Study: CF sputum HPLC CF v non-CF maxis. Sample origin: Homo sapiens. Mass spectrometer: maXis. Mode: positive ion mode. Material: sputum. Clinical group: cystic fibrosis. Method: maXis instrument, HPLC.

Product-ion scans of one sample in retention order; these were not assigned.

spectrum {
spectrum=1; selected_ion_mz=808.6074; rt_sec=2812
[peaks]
125.0083/0.11
137.1298/0.11
144.1100/0.12
144.1708/0.19
145.1046/0.14
146.9821/0.48
150.1266/0.17
158.9626/0.20
164.0138/0.19
184.0723/0.91
185.0829/0.13
226.9545/0.42
263.0555/0.13
322.7036/0.12
336.9322/0.12
415.3124/0.12
430.9183/0.12
437.2008/0.12
524.3075/0.17
541.2448/0.14
566.8846/0.13
603.5254/0.16
625.5165/0.41
626.5300/0.19
685.4260/0.13
743.5678/0.16
749.5067/1.00
750.5076/0.29
}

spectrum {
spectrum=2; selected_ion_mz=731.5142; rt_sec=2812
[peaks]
146.9810/0.28
164.0056/0.09
184.0728/0.55
185.0742/0.10
226.9521/0.25
227.9492/0.14
265.2527/0.12
308.3036/0.11
337.2728/0.24
338.2819/0.16
339.2895/0.12
392.2965/0.11
523.4766/0.17
545.4579/0.15
607.3964/0.18
663.4561/0.13
664.4711/0.12
665.5698/0.29
666.5729/0.11
669.4443/0.14
670.4448/0.11
670.4897/0.10
685.4341/0.11
686.4371/1.00
687.4415/0.80
688.4454/0.14
728.5137/0.15
729.5459/0.14
}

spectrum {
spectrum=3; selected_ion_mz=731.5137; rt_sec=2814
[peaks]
146.9813/0.25
147.9853/0.06
179.1456/0.06
184.0725/0.52
226.9539/0.22
337.2754/0.13
338.2738/0.09
339.2957/0.07
403.0506/0.06
436.2407/0.06
495.2574/0.07
523.4866/0.08
524.4614/0.14
545.4581/0.09
551.3314/0.11
607.3802/0.06
663.4530/0.06
664.4518/0.08
665.5767/0.06
666.5671/0.11
670.4489/0.12
685.4306/0.07
686.4363/0.83
687.4409/1.00
688.4440/0.29
689.4402/0.07
728.5250/0.09
729.5153/0.10
}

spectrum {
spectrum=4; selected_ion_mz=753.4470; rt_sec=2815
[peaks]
120.9668/0.07
121.1006/0.05
145.9967/0.06
146.9795/0.05
158.9659/0.05
164.0091/0.26
184.0730/0.12
226.9497/0.19
306.2854/0.05
337.2734/0.07
361.2752/0.12
362.2745/0.11
362.9264/0.07
363.2851/0.14
387.2856/0.09
390.2783/0.05
390.3176/0.06
611.5265/0.05
653.6051/0.05
685.4326/1.00
686.4365/0.52
687.4385/0.11
707.4932/0.09
708.5045/0.07
709.4003/0.06
711.3766/0.06
750.5460/0.06
751.5461/0.06
}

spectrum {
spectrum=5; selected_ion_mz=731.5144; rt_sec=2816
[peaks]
146.9818/0.68
155.0129/0.07
184.0738/0.81
185.0795/0.08
197.9267/0.08
226.9490/0.15
242.9256/0.15
311.2569/0.08
337.2728/0.44
338.2766/0.12
339.2886/0.10
362.9250/0.08
363.2977/0.10
523.4651/0.10
545.4442/0.15
607.3956/0.08
608.3967/0.08
663.4516/0.09
665.5693/0.12
666.5691/0.09
669.4476/0.15
670.4579/0.17
685.4477/0.08
686.4390/0.99
687.4421/1.00
688.4431/0.36
689.4414/0.11
728.5176/0.32
}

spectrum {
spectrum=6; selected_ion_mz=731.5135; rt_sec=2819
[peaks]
146.9826/0.21
158.9610/0.08
184.0734/0.64
226.9492/0.15
337.2730/0.19
339.2901/0.12
393.2971/0.06
523.4605/0.10
545.4476/0.23
546.4641/0.09
551.3296/0.07
552.3350/0.06
607.3780/0.09
608.3927/0.08
663.4651/0.08
664.4543/0.06
665.5734/0.13
667.4576/0.06
669.4479/0.12
670.4498/0.09
685.4434/0.11
686.4389/0.96
687.4405/1.00
688.4478/0.23
689.4337/0.06
689.4881/0.07
728.5241/0.11
729.5258/0.12
}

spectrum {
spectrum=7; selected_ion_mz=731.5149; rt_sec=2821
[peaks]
93.0700/0.05
146.9813/0.27
173.1535/0.05
184.0735/0.74
185.0825/0.06
226.9524/0.18
337.2747/0.14
339.2850/0.09
340.2922/0.13
392.2981/0.09
523.4639/0.09
540.3571/0.06
545.4550/0.06
547.4325/0.06
551.3113/0.09
589.5135/0.06
607.3831/0.07
663.4501/0.15
665.5607/0.08
669.4476/0.08
670.4569/0.10
671.4651/0.05
686.4414/0.82
687.4412/1.00
688.4425/0.23
728.5060/0.13
728.5398/0.08
729.5320/0.06
}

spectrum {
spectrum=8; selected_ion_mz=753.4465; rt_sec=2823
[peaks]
135.1223/0.04
164.0077/0.10
184.0740/0.06
226.9542/0.05
227.9585/0.04
339.2857/0.05
361.2749/0.06
362.2759/0.07
362.9234/0.04
363.2888/0.10
387.2957/0.05
391.2928/0.05
414.2767/0.05
498.9041/0.04
685.4357/1.00
686.4370/0.34
687.4375/0.09
709.3801/0.04
710.3673/0.06
711.3790/0.05
750.5313/0.06
751.5966/0.04
}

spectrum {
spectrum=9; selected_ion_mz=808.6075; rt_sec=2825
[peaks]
106.9514/0.17
107.0748/0.16
144.0768/0.17
146.9811/1.00
147.0310/0.20
150.1270/0.45
158.9644/0.29
184.0735/0.65
186.0933/0.18
226.9530/0.60
265.9615/0.20
362.2882/0.18
362.9257/0.26
430.9178/0.18
446.3466/0.26
446.8904/0.19
469.0898/0.19
506.3418/0.16
524.3287/0.21
525.3375/0.17
574.1829/0.17
604.5338/0.20
625.5190/0.71
626.2139/0.19
626.4875/0.18
749.5097/0.82
750.5153/0.38
752.4698/0.25
}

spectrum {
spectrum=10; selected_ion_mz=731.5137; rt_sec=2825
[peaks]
146.9814/0.21
184.0728/0.65
185.0767/0.12
226.9561/0.10
239.2401/0.07
337.2749/0.20
339.2910/0.07
340.2910/0.07
362.9225/0.09
365.2867/0.06
378.9014/0.06
392.2811/0.09
430.9197/0.07
495.2686/0.07
523.4740/0.12
545.4548/0.13
546.4474/0.07
607.3956/0.09
608.3902/0.08
663.4543/0.09
669.4523/0.10
670.4576/0.06
685.4358/0.12
686.4397/0.77
687.4452/1.00
688.4477/0.17
728.5190/0.13
729.5328/0.17
}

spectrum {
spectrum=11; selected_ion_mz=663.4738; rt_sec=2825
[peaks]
137.0112/0.07
158.9677/0.07
167.9765/0.06
185.0777/0.07
216.9142/0.06
226.9001/0.08
226.9496/0.13
252.0709/0.06
299.2705/0.07
307.0521/0.06
307.1148/0.06
355.0665/0.18
379.2033/0.06
383.1329/0.07
439.2009/0.20
440.2010/0.10
494.2112/0.07
495.2664/1.00
495.3875/0.06
496.2718/0.21
497.2703/0.10
525.2736/0.06
551.3268/0.97
552.3319/0.33
577.3410/0.06
597.4476/0.08
607.3888/0.70
608.3963/0.29
}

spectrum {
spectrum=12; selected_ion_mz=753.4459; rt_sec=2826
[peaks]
121.1031/0.05
146.9828/0.16
164.0094/0.24
226.9495/0.13
269.2249/0.06
287.2359/0.06
337.2659/0.07
361.2720/0.15
362.2713/0.12
363.2849/0.11
392.3151/0.05
440.2202/0.05
609.5162/0.05
685.4382/1.00
686.4362/0.61
687.4512/0.16
688.4451/0.07
695.4717/0.06
707.5003/0.05
709.3801/0.05
710.3711/0.08
711.3819/0.07
}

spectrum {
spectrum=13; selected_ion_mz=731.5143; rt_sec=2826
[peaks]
146.9805/0.60
184.0736/0.97
226.9502/0.08
264.2704/0.09
307.2939/0.07
337.2753/0.30
338.2808/0.12
339.2787/0.09
392.2881/0.12
413.1965/0.07
523.4809/0.10
524.4775/0.12
545.4566/0.30
546.4578/0.07
551.3306/0.09
587.5414/0.08
607.3979/0.12
608.4006/0.07
665.5734/0.10
669.4458/0.16
670.4478/0.16
685.4312/0.12
686.4368/0.97
687.4395/1.00
688.4444/0.30
689.4646/0.08
728.5300/0.09
729.5360/0.10
}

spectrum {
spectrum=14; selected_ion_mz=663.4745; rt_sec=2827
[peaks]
184.0707/0.24
226.9484/0.09
269.7663/0.10
283.2536/0.09
285.0063/0.08
355.0636/0.15
383.1367/0.08
389.2417/0.08
391.3031/0.06
391.3784/0.10
402.9794/0.10
420.2501/0.08
439.2039/0.16
440.2180/0.05
495.0467/0.12
495.2641/0.50
496.2709/0.34
497.2631/0.17
551.3300/1.00
552.3306/0.50
553.3362/0.17
553.5502/0.09
605.4240/0.08
607.3925/0.89
608.3939/0.54
609.3908/0.08
661.4113/0.08
}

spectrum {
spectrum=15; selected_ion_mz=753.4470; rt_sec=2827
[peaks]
120.9653/0.06
145.9946/0.06
164.0080/0.04
184.0746/0.11
226.9572/0.08
227.9585/0.05
337.2742/0.07
339.2946/0.05
361.2707/0.09
362.2753/0.12
389.3083/0.07
390.2738/0.05
392.2935/0.05
573.4894/0.06
685.4335/1.00
686.4374/0.37
687.4399/0.10
703.4448/0.05
707.5073/0.04
709.3725/0.04
710.3825/0.05
728.5200/0.06
749.5275/0.05
750.5642/0.04
}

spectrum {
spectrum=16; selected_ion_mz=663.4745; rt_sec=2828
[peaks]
120.9889/0.08
137.0065/0.08
158.9669/0.14
184.0702/0.16
226.9493/0.18
237.7877/0.08
265.9640/0.05
301.0655/0.06
311.2993/0.08
391.2992/0.11
437.9789/0.08
439.1967/0.12
440.2011/0.06
482.4502/0.08
495.2644/1.00
496.2665/0.50
497.2762/0.11
550.2882/0.09
550.3815/0.09
551.3320/0.89
551.5127/0.08
552.3325/0.59
553.3403/0.22
557.2780/0.09
607.3915/0.64
608.3978/0.27
609.3721/0.06
661.5851/0.07
}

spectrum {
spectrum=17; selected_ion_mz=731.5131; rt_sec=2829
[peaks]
146.9826/0.35
183.8922/0.06
184.0743/0.64
185.0777/0.08
226.9548/0.07
337.2740/0.24
338.2811/0.12
339.2890/0.10
523.4748/0.09
524.4729/0.06
524.5266/0.05
545.4538/0.06
546.4605/0.10
551.3304/0.08
607.3892/0.09
664.4609/0.11
665.4465/0.07
665.5733/0.06
666.5685/0.06
669.4514/0.12
670.4565/0.11
686.4419/0.62
687.4438/1.00
688.4454/0.17
689.4599/0.06
727.5759/0.06
728.5186/0.18
729.5295/0.09
}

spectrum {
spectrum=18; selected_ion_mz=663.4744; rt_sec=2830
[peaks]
171.0182/0.08
196.1743/0.08
226.9507/0.22
281.0662/0.08
283.2603/0.06
355.0673/0.04
383.1409/0.08
391.2995/0.06
392.2994/0.07
439.2083/0.11
495.2640/0.67
496.0337/0.06
496.2660/0.35
497.2812/0.07
551.3262/1.00
552.3336/0.45
553.3369/0.12
607.3933/0.51
608.3956/0.39
609.4024/0.18
628.8932/0.07
}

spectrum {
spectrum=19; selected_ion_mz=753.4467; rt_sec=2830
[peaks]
120.9679/0.05
139.8320/0.05
164.0064/0.16
184.0711/0.08
226.9493/0.14
281.9300/0.05
337.2692/0.05
338.2825/0.05
339.2876/0.08
361.2745/0.22
362.9270/0.07
363.2821/0.10
387.2861/0.05
389.3037/0.17
390.2739/0.06
391.2826/0.08
611.5246/0.06
619.4933/0.05
685.4355/1.00
686.4409/0.55
686.5510/0.05
687.4385/0.21
708.4880/0.05
708.5409/0.06
710.3818/0.05
711.3922/0.11
750.5374/0.08
751.5384/0.05
}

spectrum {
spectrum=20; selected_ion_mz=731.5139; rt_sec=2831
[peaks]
95.0851/0.07
146.9816/0.40
184.0734/0.72
185.0765/0.10
226.9465/0.10
337.2729/0.27
338.2755/0.19
362.9180/0.09
430.9202/0.08
495.2780/0.06
523.4719/0.08
545.4677/0.07
553.3143/0.07
607.3900/0.16
663.4674/0.08
665.4490/0.10
665.5517/0.11
666.5792/0.08
669.4420/0.15
670.4455/0.12
671.4386/0.07
685.4439/0.19
686.4402/1.00
687.4431/0.89
687.5435/0.07
688.4471/0.29
728.5253/0.13
729.5283/0.16
}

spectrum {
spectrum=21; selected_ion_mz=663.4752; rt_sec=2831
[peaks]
137.0088/0.06
152.9948/0.05
184.0768/0.09
186.0715/0.06
226.9516/0.17
239.1150/0.06
255.1514/0.06
267.1700/0.06
273.1795/0.05
287.0000/0.05
294.9525/0.06
431.9169/0.05
439.2014/0.16
440.2023/0.10
484.4783/0.05
491.7786/0.06
495.2692/0.41
496.2697/0.37
497.2624/0.10
508.4149/0.05
529.4097/0.05
551.3278/1.00
551.4250/0.05
552.3350/0.41
553.3272/0.11
607.3942/0.50
608.4005/0.22
609.3914/0.10
}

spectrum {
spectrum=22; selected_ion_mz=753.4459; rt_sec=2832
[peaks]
146.9815/0.04
164.0083/0.18
184.0713/0.07
226.9505/0.15
279.2673/0.04
337.2681/0.05
361.2682/0.06
362.2745/0.07
363.2850/0.04
390.2675/0.05
573.4699/0.05
685.4370/1.00
686.4399/0.52
687.4459/0.14
688.4362/0.05
710.3954/0.04
750.5379/0.09
750.5850/0.06
}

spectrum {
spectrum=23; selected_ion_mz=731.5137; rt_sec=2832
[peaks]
135.1164/0.11
146.9822/0.44
184.0729/0.66
185.0734/0.09
226.9517/0.19
263.2296/0.07
294.9336/0.09
337.2774/0.22
338.2759/0.15
339.2864/0.25
523.4653/0.16
524.4769/0.10
545.4560/0.13
546.4608/0.08
607.3903/0.13
663.4489/0.10
665.5328/0.08
666.5680/0.08
669.4435/0.26
670.4430/0.12
685.4338/0.12
686.4372/0.88
686.5478/0.08
687.4446/1.00
687.5543/0.09
688.4436/0.25
728.5297/0.14
729.5242/0.19
}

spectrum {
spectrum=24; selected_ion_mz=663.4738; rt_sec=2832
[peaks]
121.0107/0.06
186.1256/0.06
221.0976/0.05
226.9573/0.07
242.9353/0.05
270.7400/0.06
360.0509/0.06
363.9318/0.05
391.2990/0.07
407.2900/0.06
439.2010/0.18
439.2542/0.06
451.4614/0.06
495.2628/0.47
496.0508/0.06
496.2675/0.38
497.2596/0.07
543.5088/0.06
551.3297/1.00
552.3295/0.21
553.3433/0.08
554.3331/0.06
597.5099/0.06
607.3901/0.41
608.3917/0.29
608.4895/0.06
609.3856/0.08
623.2910/0.06
}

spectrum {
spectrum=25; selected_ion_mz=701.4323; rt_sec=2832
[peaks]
158.9623/0.13
184.0726/0.67
185.0736/0.10
226.9517/1.00
227.9557/0.11
264.2638/0.07
265.2689/0.05
294.9401/0.08
337.1109/0.05
337.2672/0.04
338.2886/0.06
362.9286/0.38
363.9298/0.08
430.9147/0.12
561.5233/0.05
563.5067/0.05
685.4599/0.06
}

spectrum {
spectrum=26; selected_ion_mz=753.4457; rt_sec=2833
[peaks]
120.9631/0.05
121.1048/0.06
146.9821/0.10
149.1267/0.05
164.0088/0.09
184.0731/0.06
289.2474/0.04
361.2759/0.09
387.2978/0.06
389.3065/0.05
685.4362/1.00
685.5245/0.05
686.3685/0.04
686.4368/0.33
687.4366/0.19
688.4547/0.04
709.3976/0.07
}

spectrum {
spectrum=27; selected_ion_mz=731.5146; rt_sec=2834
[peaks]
113.0984/0.05
146.9817/0.27
184.0739/0.57
226.9524/0.13
242.9239/0.09
264.2609/0.07
267.9699/0.06
306.2893/0.08
337.2753/0.21
338.2770/0.13
340.2928/0.06
362.9258/0.08
430.9152/0.05
523.4718/0.10
524.4826/0.06
545.4547/0.17
546.4545/0.07
551.3231/0.06
607.4055/0.07
663.4597/0.07
665.5707/0.12
669.4518/0.11
670.4539/0.08
686.4363/0.70
687.4408/1.00
688.4430/0.10
689.4423/0.07
729.5289/0.10
}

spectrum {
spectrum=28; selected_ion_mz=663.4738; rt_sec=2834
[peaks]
121.0141/0.07
138.0113/0.08
147.0702/0.07
184.0747/0.06
219.0450/0.06
226.9520/0.10
238.0400/0.06
281.2460/0.06
301.0682/0.09
309.1666/0.06
345.9731/0.06
355.0707/0.15
356.0744/0.10
439.2088/0.10
440.2070/0.06
495.2663/0.87
496.2674/0.25
497.2643/0.15
498.2783/0.08
551.3267/1.00
552.3283/0.36
553.3384/0.14
554.3277/0.06
607.3895/0.69
608.3897/0.29
609.3907/0.14
661.3495/0.07
661.4057/0.07
}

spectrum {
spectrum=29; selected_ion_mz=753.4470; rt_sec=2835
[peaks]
146.9846/0.08
164.0076/0.18
184.0753/0.06
226.9527/0.07
337.2706/0.07
361.2722/0.13
362.9256/0.08
363.2855/0.08
387.2885/0.04
390.2753/0.05
430.9066/0.04
609.5176/0.04
685.4359/1.00
686.4407/0.52
687.4400/0.16
695.4608/0.05
751.5696/0.05
}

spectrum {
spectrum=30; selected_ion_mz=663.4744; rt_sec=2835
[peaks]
121.0152/0.05
150.0436/0.05
155.0180/0.05
157.0146/0.05
223.1989/0.06
226.9514/0.15
259.1238/0.05
285.0232/0.05
355.0743/0.07
363.1826/0.05
373.2878/0.05
391.3001/0.08
409.2658/0.06
439.2045/0.07
440.2058/0.07
495.2642/0.59
496.2695/0.19
497.2733/0.09
551.3291/1.00
552.3323/0.36
553.3135/0.09
553.3511/0.07
607.3914/0.27
607.5002/0.05
608.4032/0.24
609.3935/0.13
644.6512/0.06
661.4728/0.08
}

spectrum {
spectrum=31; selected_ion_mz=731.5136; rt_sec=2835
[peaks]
91.9877/0.07
146.9814/0.40
147.9904/0.06
184.0748/0.50
185.0722/0.07
225.1128/0.06
226.9536/0.11
337.2727/0.27
338.2798/0.08
339.2846/0.15
340.2888/0.06
362.9211/0.11
430.9122/0.08
545.4513/0.12
546.4475/0.09
547.4551/0.09
551.3256/0.09
607.3930/0.10
608.3952/0.07
663.4630/0.13
665.5726/0.12
669.4579/0.12
686.4422/0.74
687.4426/1.00
688.4459/0.29
705.4489/0.06
728.5247/0.12
729.5270/0.08
}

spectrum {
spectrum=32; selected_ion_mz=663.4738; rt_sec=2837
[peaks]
153.0011/0.10
184.0674/0.06
226.9534/0.09
239.1170/0.06
265.9560/0.05
291.1475/0.06
299.0675/0.05
355.0705/0.11
357.0675/0.04
362.9127/0.06
366.9048/0.04
373.0955/0.05
391.3127/0.04
391.3508/0.06
407.3038/0.05
418.0358/0.05
439.2014/0.27
439.2779/0.06
494.2993/0.06
495.2685/0.77
496.2699/0.23
497.2749/0.08
551.3278/1.00
552.3326/0.42
553.3320/0.07
607.3897/0.50
608.3954/0.20
609.3951/0.05
}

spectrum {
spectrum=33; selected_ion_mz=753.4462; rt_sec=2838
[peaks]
146.9835/0.06
158.9611/0.05
164.0070/0.15
184.0745/0.13
226.9501/0.12
361.2751/0.09
362.9245/0.05
363.2892/0.06
364.2564/0.05
387.2913/0.05
389.3003/0.06
571.4764/0.05
573.4872/0.05
611.5453/0.06
685.4352/1.00
686.4388/0.61
686.5443/0.06
687.4397/0.12
695.4520/0.05
703.4474/0.07
707.5026/0.05
710.3809/0.04
712.3790/0.05
750.5397/0.04
}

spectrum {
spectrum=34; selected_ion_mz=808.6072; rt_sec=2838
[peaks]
63.9957/0.10
86.0977/0.09
146.9814/0.83
147.0775/0.09
148.0956/0.09
158.9637/0.13
184.0741/1.00
201.1706/0.08
226.9522/0.23
264.2718/0.15
265.9610/0.11
294.9368/0.14
361.0517/0.11
361.2757/0.12
401.9344/0.12
420.8943/0.08
430.9094/0.16
438.1911/0.10
474.8211/0.09
524.3285/0.08
543.1340/0.08
567.9068/0.16
625.5148/0.29
626.5284/0.31
742.5592/0.08
749.5122/0.47
750.5114/0.19
806.5747/0.09
}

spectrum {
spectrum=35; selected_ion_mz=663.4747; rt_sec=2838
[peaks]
137.0135/0.08
158.9637/0.13
171.0200/0.05
182.1386/0.06
184.0720/0.06
226.9548/0.08
244.1700/0.06
256.9654/0.05
275.1217/0.08
299.3186/0.06
307.1075/0.07
362.9304/0.05
380.7340/0.07
391.3074/0.10
439.2050/0.18
440.1952/0.07
495.1792/0.06
495.2692/0.77
496.2707/0.25
497.2709/0.09
551.3289/1.00
552.3289/0.38
553.3409/0.12
554.3286/0.05
606.3392/0.06
607.3910/0.63
608.3970/0.34
624.8364/0.06
}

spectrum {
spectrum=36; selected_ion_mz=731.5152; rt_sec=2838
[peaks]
146.9806/0.43
158.9627/0.08
184.0737/0.71
185.0753/0.14
226.9494/0.14
337.2737/0.30
338.2739/0.09
339.2870/0.12
392.2935/0.08
523.4711/0.10
545.4492/0.22
546.4564/0.10
587.5292/0.08
607.3982/0.09
663.4628/0.10
664.4541/0.08
665.5717/0.10
669.4432/0.08
670.4441/0.07
671.4550/0.07
685.4500/0.10
686.4410/0.88
687.4394/1.00
688.4446/0.25
689.4484/0.08
705.4539/0.09
728.5184/0.17
729.5245/0.08
}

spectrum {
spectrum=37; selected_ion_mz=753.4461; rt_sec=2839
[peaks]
133.1008/0.05
146.9830/0.06
158.9648/0.05
164.0081/0.09
165.0120/0.04
184.0745/0.07
226.9532/0.10
339.2849/0.05
361.2728/0.11
362.9206/0.04
389.3085/0.06
685.4354/1.00
686.4417/0.36
687.4458/0.15
695.4617/0.04
707.4985/0.05
709.3651/0.04
}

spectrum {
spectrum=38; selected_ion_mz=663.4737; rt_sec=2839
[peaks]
135.1028/0.06
185.0778/0.06
226.9556/0.16
240.0928/0.05
285.0180/0.05
355.0577/0.09
385.1478/0.05
391.3059/0.22
408.2974/0.05
439.2043/0.06
447.2859/0.05
495.2683/0.45
496.2661/0.22
497.2716/0.05
513.3947/0.05
549.1281/0.06
551.3282/1.00
551.9341/0.05
552.3290/0.25
553.3399/0.10
554.3315/0.05
569.3629/0.06
577.1360/0.05
607.3924/0.62
608.3911/0.34
609.3974/0.09
661.3497/0.05
}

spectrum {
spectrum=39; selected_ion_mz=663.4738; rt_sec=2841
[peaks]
121.0130/0.13
141.1588/0.06
158.9625/0.06
171.0108/0.07
186.1204/0.07
222.0805/0.06
226.9524/0.14
239.0883/0.06
256.9653/0.06
281.0496/0.06
284.3019/0.08
355.0640/0.10
356.0619/0.10
382.2485/0.06
392.3112/0.09
429.2809/0.07
439.2066/0.07
495.2657/0.69
496.2666/0.26
497.2726/0.10
524.2761/0.06
550.9554/0.06
551.3263/1.00
552.3283/0.48
553.3435/0.08
607.3912/0.47
608.3961/0.33
609.4056/0.16
}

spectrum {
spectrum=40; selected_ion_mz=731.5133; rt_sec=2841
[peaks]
107.0864/0.12
146.9804/0.70
184.0747/1.00
185.0833/0.07
226.9529/0.21
264.2738/0.11
307.3003/0.12
337.2737/0.34
338.2753/0.07
362.9249/0.08
413.2135/0.07
523.4664/0.13
523.5108/0.07
545.4568/0.29
546.4652/0.11
587.5419/0.11
588.5320/0.07
607.3953/0.09
664.4398/0.07
665.5541/0.08
666.5573/0.09
669.4544/0.15
670.4491/0.18
686.4399/0.77
687.4401/0.98
688.4379/0.23
728.5261/0.16
729.5225/0.14
}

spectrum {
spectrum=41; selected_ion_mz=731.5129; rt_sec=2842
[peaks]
146.9819/0.39
163.0477/0.04
164.9955/0.04
184.0742/0.48
185.0780/0.07
337.2729/0.29
338.2755/0.11
339.2859/0.07
392.3003/0.04
430.9121/0.04
523.4699/0.05
524.4710/0.05
545.4494/0.15
546.4543/0.10
587.5413/0.05
591.5767/0.04
607.3854/0.06
663.4506/0.05
665.5748/0.07
666.5718/0.07
669.4457/0.14
670.4442/0.13
686.4376/1.00
687.4439/0.66
688.4431/0.29
689.4509/0.08
728.5250/0.08
729.5142/0.10
}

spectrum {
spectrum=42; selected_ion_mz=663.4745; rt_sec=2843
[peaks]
122.9231/0.07
137.0134/0.06
149.0466/0.06
158.9622/0.14
176.9810/0.06
184.0759/0.06
226.9517/0.11
235.1584/0.07
243.9276/0.06
267.0107/0.06
355.0653/0.06
364.1710/0.06
409.2815/0.08
439.2067/0.12
479.5111/0.07
495.2658/0.83
496.2674/0.29
496.9637/0.08
551.3272/1.00
551.9774/0.07
552.3293/0.42
552.3932/0.06
553.3267/0.17
607.3895/0.56
608.3862/0.30
609.3922/0.17
610.4580/0.07
661.3530/0.10
}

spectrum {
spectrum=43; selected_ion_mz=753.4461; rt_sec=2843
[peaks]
97.0631/0.04
120.9658/0.05
146.9834/0.05
164.0091/0.15
184.0728/0.06
226.9517/0.13
337.2698/0.06
361.2749/0.10
362.2789/0.05
685.4344/1.00
686.4370/0.43
687.4506/0.16
695.4799/0.05
707.5045/0.05
709.3792/0.07
711.3812/0.04
750.5524/0.04
751.5832/0.05
}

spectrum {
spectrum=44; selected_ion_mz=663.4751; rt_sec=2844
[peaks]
90.9722/0.06
153.0121/0.05
158.9687/0.05
176.9705/0.05
226.9483/0.07
228.9622/0.05
323.0469/0.05
356.0712/0.07
362.9221/0.06
364.9761/0.05
383.1454/0.07
399.0500/0.05
439.2135/0.13
461.2985/0.05
495.2662/0.63
495.3609/0.06
496.2684/0.16
497.2744/0.08
532.1581/0.06
547.4657/0.05
551.3287/1.00
552.3311/0.34
553.3320/0.09
607.3918/0.58
608.3963/0.19
609.4013/0.12
618.3778/0.06
639.8344/0.05
}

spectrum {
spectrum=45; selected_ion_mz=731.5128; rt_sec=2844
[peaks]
146.9829/0.60
184.0732/0.69
185.0750/0.08
226.9509/0.11
337.2743/0.27
338.2779/0.11
392.2906/0.08
523.4708/0.12
524.4807/0.11
545.4528/0.20
546.4548/0.12
551.3315/0.09
552.3301/0.07
607.3804/0.07
663.4556/0.09
664.4607/0.08
665.5681/0.09
666.5643/0.09
669.4445/0.14
670.4547/0.15
671.4594/0.09
685.4374/0.07
686.4401/0.94
687.4416/1.00
688.4473/0.30
689.4503/0.08
728.5197/0.21
729.5269/0.10
}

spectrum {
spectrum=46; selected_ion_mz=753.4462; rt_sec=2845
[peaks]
146.9788/0.10
164.0090/0.05
184.0687/0.06
226.9520/0.09
337.2800/0.05
361.2716/0.14
362.2666/0.08
363.2895/0.05
389.3034/0.05
390.2848/0.10
573.4854/0.04
685.4370/1.00
686.4380/0.51
687.4401/0.17
707.5010/0.04
709.3969/0.08
750.5345/0.05
}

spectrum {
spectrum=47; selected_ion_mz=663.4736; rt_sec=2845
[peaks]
151.9735/0.05
158.9662/0.06
184.0701/0.08
221.0861/0.06
226.9518/0.11
239.0930/0.05
268.9766/0.05
281.0662/0.08
285.0063/0.06
286.9798/0.06
299.0710/0.05
355.0702/0.05
356.0767/0.07
383.1431/0.10
391.3022/0.05
439.2076/0.18
495.2663/0.61
496.2682/0.17
497.2693/0.12
527.2483/0.05
551.3300/1.00
552.3296/0.42
553.3306/0.17
555.8942/0.06
607.2941/0.07
607.3929/0.45
608.3891/0.37
}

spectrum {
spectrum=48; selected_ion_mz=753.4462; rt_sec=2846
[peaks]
119.0866/0.05
146.9823/0.09
164.0070/0.10
184.0730/0.09
361.2779/0.10
362.2758/0.04
363.2921/0.04
389.3039/0.06
416.3062/0.05
685.4365/1.00
686.4376/0.49
687.4435/0.09
708.5016/0.05
709.3660/0.05
}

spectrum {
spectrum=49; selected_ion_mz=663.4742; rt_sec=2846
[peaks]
148.1283/0.07
153.0048/0.06
156.9947/0.07
184.0783/0.06
226.9511/0.16
327.0760/0.06
355.0816/0.07
361.7057/0.06
383.1338/0.06
391.3138/0.10
439.2010/0.11
487.0070/0.06
495.2643/0.85
496.2724/0.17
497.2715/0.10
550.2325/0.07
551.3290/1.00
552.3330/0.45
552.7303/0.06
553.3307/0.14
579.3396/0.06
593.4066/0.06
600.3914/0.07
607.1866/0.06
607.3915/0.74
608.3932/0.48
609.3955/0.11
610.4439/0.07
}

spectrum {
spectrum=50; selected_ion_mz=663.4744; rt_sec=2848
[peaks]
157.1043/0.07
158.9663/0.07
226.9498/0.11
251.0556/0.08
355.0694/0.09
356.0753/0.06
362.9432/0.07
391.3091/0.18
408.3011/0.06
419.2483/0.06
439.2013/0.29
440.2082/0.08
495.2687/0.69
496.2697/0.12
497.2583/0.18
498.2874/0.07
551.3281/1.00
552.3279/0.74
553.3358/0.08
564.3781/0.08
607.3903/0.50
608.3954/0.42
609.3931/0.11
610.3917/0.08
660.4605/0.05
}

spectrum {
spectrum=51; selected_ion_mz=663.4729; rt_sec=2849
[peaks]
134.9917/0.05
136.9995/0.05
152.9997/0.06
172.0122/0.05
184.0787/0.06
184.1051/0.06
226.9505/0.08
281.0561/0.05
327.0936/0.07
348.0323/0.05
354.9052/0.05
355.0670/0.06
383.1466/0.06
392.3109/0.05
439.2025/0.05
494.8342/0.05
495.2666/0.70
495.9626/0.06
496.2687/0.29
520.4907/0.05
551.3284/1.00
552.3275/0.38
553.3338/0.07
554.3295/0.06
607.3923/0.50
608.3329/0.06
608.3983/0.19
609.4009/0.09
}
